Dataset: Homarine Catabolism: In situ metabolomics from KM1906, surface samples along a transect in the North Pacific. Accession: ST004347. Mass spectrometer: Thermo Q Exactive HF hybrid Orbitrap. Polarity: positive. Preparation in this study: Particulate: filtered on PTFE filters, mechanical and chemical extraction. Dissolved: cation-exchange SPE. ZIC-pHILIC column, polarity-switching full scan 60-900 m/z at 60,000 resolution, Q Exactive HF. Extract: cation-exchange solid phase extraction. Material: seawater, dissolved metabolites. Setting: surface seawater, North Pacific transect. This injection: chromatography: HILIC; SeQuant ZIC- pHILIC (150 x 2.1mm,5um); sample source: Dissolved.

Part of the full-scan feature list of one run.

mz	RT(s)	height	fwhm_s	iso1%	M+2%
322.910	369	1.7e4	25	-	-
113.046	369	1.5e4	14	-	-
371.327	370	1.9e4	52	-	-
460.270	370	1.7e4	7	-	-
180.982	370	1.6e4	8	-	-
189.149	370	1.5e4	49	-	-
236.952	370	9.8e4	32	-	-
475.298	370	2.2e4	26	-	-
158.097	370	2.1e4	27	-	-
239.128	370	1.8e4	19	-	-
136.076	370	1.6e4	14	-	-
246.243	370	1.6e4	19	-	-
95.019	371	2.0e4	77	-	-
273.254	371	1.9e4	32	-	-
107.086	371	1.9e4	63	-	-
115.087	371	1.7e4	14	-	-
149.071	372	2.6e4	40	-	-
428.276	373	1.8e4	17	-	-
343.154	373	1.8e4	40	-	-
287.952	374	7.2e4	32	-	-
162.066	374	3.5e4	37	-	-
153.066	374	1.6e4	6	-	-
179.064	375	1.9e4	61	-	-
193.061	375	1.8e4	30	-	-
122.060	375	1.7e4	22	-	-
148.035	375	1.6e4	27	-	-
153.091	376	1.9e4	73	-	-
180.102	376	1.8e4	21	-	-
399.891	376	1.8e4	60	-	-
227.212	376	1.7e4	45	-	-
316.285	376	1.7e4	60	-	-
143.107	376	1.6e4	9	-	-
316.188	376	1.6e4	7	-	-
181.015	376	1.6e4	15	-	-
127.112	376	1.6e4	22	-	-
432.238	376	1.5e4	12	-	-
339.088	377	2.2e4	39	-	-
234.134	377	1.6e4	6	-	-
179.045	377	1.5e4	15	-	-
142.086	378	2.1e4	41	-	-
200.968	378	1.9e4	11	-	-
262.144	379	2.4e4	50	-	-
84.081	379	1.7e4	31	-	-
256.059	379	1.6e4	30	-	-
182.118	379	1.5e4	7	-	-
288.253	379	1.5e4	12	-	-
148.039	381	4.0e4	38	-	-
256.166	381	3.4e4	89	-	-
536.166	381	3.2e4	58	-	-
216.159	381	1.6e4	36	-	-
243.055	382	2.3e4	25	-	-
188.092	382	2.1e4	42	-	-
113.060	382	1.7e4	16	-	-
228.123	382	1.5e4	7	-	-
109.076	383	2.2e4	23	-	-
358.234	383	1.7e4	31	-	-
338.056	383	1.7e4	6	-	-
117.066	383	1.6e4	47	-	-
142.004	383	1.5e4	45	-	-
178.107	384	2.3e4	32	-	-
552.871	384	1.9e4	24	-	-
428.276	384	1.8e4	7	-	-
251.985	384	1.6e4	57	-	-
145.097	384	1.5e4	10	-	-
225.033	385	5.7e4	23	-	-
286.117	385	3.0e4	62	-	-
264.160	385	1.7e4	52	-	-
240.918	385	1.5e4	24	-	-
127.058	386	1.5e4	26	-	-
188.032	387	4.1e4	35	-	-
316.188	387	1.9e4	15	-	-
275.175	387	1.5e4	25	-	-
139.112	387	1.5e4	14	-	-
166.050	388	8.9e4	37	-	-
156.102	388	1.7e4	48	-	-
210.014	388	1.5e4	7	-	-
141.066	389	5.5e4	34	-	-
65.027	389	1.6e4	12	-	-
80.948	390	1.7e4	12	-	-
211.108	392	6.9e4	41	-	-
191.053	392	2.4e4	51	-	-
145.047	392	2.1e4	32	-	-
194.997	392	1.7e4	52	-	-
227.201	392	1.7e4	69	-	-
136.039	392	1.7e4	41	-	-
246.243	393	2.0e4	7	-	-
199.049	393	1.7e4	43	-	-
357.099	395	2.7e4	61	-	-
146.051	396	7.9e4	31	-	-
126.055	396	7.3e4	7	-	-
114.055	396	2.7e4	52	-	-
170.118	396	1.9e4	65	-	-
143.082	396	1.8e4	9	-	-
137.046	397	3.7e4	30	-	-
128.071	397	2.0e4	39	-	-
126.075	397	1.8e4	60	-	-
133.097	398	2.9e4	25	-	-
98.091	398	2.2e4	32	-	-
205.061	398	1.8e4	23	-	-
117.139	399	1.7e4	17	-	-
202.061	400	2.0e4	35	-	-
280.942	400	1.7e4	22	-	-
128.144	400	1.6e4	9	-	-
198.076	400	1.6e4	35	-	-
132.066	400	2.6e4	11	-	-
255.075	401	1.6e4	8	-	-
145.097	402	1.5e4	7	-	-
492.049	403	2.3e4	17	-	-
242.045	404	3.2e4	38	-	-
601.898	404	1.9e4	19	-	-
241.004	404	1.5e4	8	-	-
154.050	405	1.1e5	58	-	-
179.045	405	3.6e4	25	-	-
358.234	405	1.5e4	11	-	-
261.955	406	2.3e4	21	-	-
113.060	406	1.8e4	11	-	-
151.112	406	1.7e4	26	-	-
170.154	406	1.6e4	8	-	-
153.077	406	1.6e4	55	-	-
140.034	407	7.5e4	35	-	-
156.991	407	2.2e4	60	-	-
318.301	407	1.8e4	16	-	-
230.175	407	1.7e4	18	-	-
273.254	407	1.6e4	22	-	-
140.054	408	5.3e4	23	-	-
285.973	408	4.4e4	28	-	-
468.973	408	4.2e4	20	-	-
457.069	408	4.1e4	27	-	-
239.095	408	2.6e4	28	-	-
167.005	408	2.4e4	31	-	-
446.991	408	2.4e4	19	-	-
153.066	408	2.1e4	32	-	-
239.080	408	2.0e4	21	-	-
105.034	408	2.0e4	25	-	-
425.267	408	1.8e4	21	-	-
482.406	408	1.8e4	9	-	-
227.278	409	1.9e4	32	-	-
122.060	409	1.6e4	25	-	-
239.128	409	1.6e4	8	-	-
121.040	410	3.1e4	22	-	-
140.047	410	2.0e4	18	-	-
242.223	410	1.9e4	39	-	-
183.169	410	1.5e4	52	-	-
105.070	410	1.5e4	14	-	-
269.057	411	6.4e4	26	-	-
118.052	411	4.2e4	5	-	-
152.071	411	3.7e4	33	-	-
144.102	411	3.5e4	27	-	-
288.011	411	1.8e4	23	-	-
200.968	411	1.7e4	39	-	-
240.918	411	1.6e4	9	-	-
304.248	412	1.9e4	75	-	-
120.056	412	1.8e4	22	-	-
330.958	412	1.6e4	25	-	-
162.113	413	4.5e4	25	-	-
523.920	413	1.5e4	20	-	-
180.066	415	2.4e4	27	-	-
438.379	415	1.6e4	29	-	-
136.062	415	1.6e4	30	-	-
223.084	416	1.1e5	28	-	-
141.091	416	2.0e4	20	-	-
709.516	416	1.6e4	11	-	-
208.118	417	1.9e4	25	-	-
122.071	417	1.5e4	9	-	-
103.051	418	1.6e4	9	-	-
227.276	418	1.5e4	8	-	-
180.029	419	2.1e4	7	-	-
100.040	419	2.0e4	46	-	-
155.090	419	1.8e4	21	-	-
137.107	419	1.8e4	19	-	-
183.149	419	1.6e4	28	-	-
116.052	420	1.0e5	20	-	-
118.052	420	7.6e4	9	-	-
231.134	420	3.0e4	24	-	-
126.092	420	1.9e4	21	-	-
239.128	420	1.9e4	8	-	-
125.108	421	4.8e4	101	-	-
195.122	421	2.6e4	10	-	-
371.327	421	2.2e4	9	-	-
155.107	421	2.0e4	31	-	-
251.985	421	1.9e4	11	-	-
144.077	421	1.6e4	21	-	-
204.066	422	4.2e4	29	-	-
172.097	422	3.8e4	53	-	-
140.082	422	2.3e4	10	-	-
216.123	422	1.6e4	32	-	-
226.107	422	1.5e4	19	-	-
138.055	423	2.0e4	15	-	-
104.107	423	1.8e4	37	-	-
382.877	424	2.5e4	11	-	-
68.050	424	2.1e4	70	-	-
71.050	424	2.0e4	9	-	-
288.946	424	1.7e4	7	-	-
228.123	424	1.6e4	36	-	-
233.090	425	1.0e5	16	-	-
139.988	425	4.2e4	199	-	-
258.040	425	3.3e4	22	-	-
219.040	425	3.1e4	22	-	-
340.349	425	2.3e4	17	-	-
552.871	425	2.1e4	18	-	-
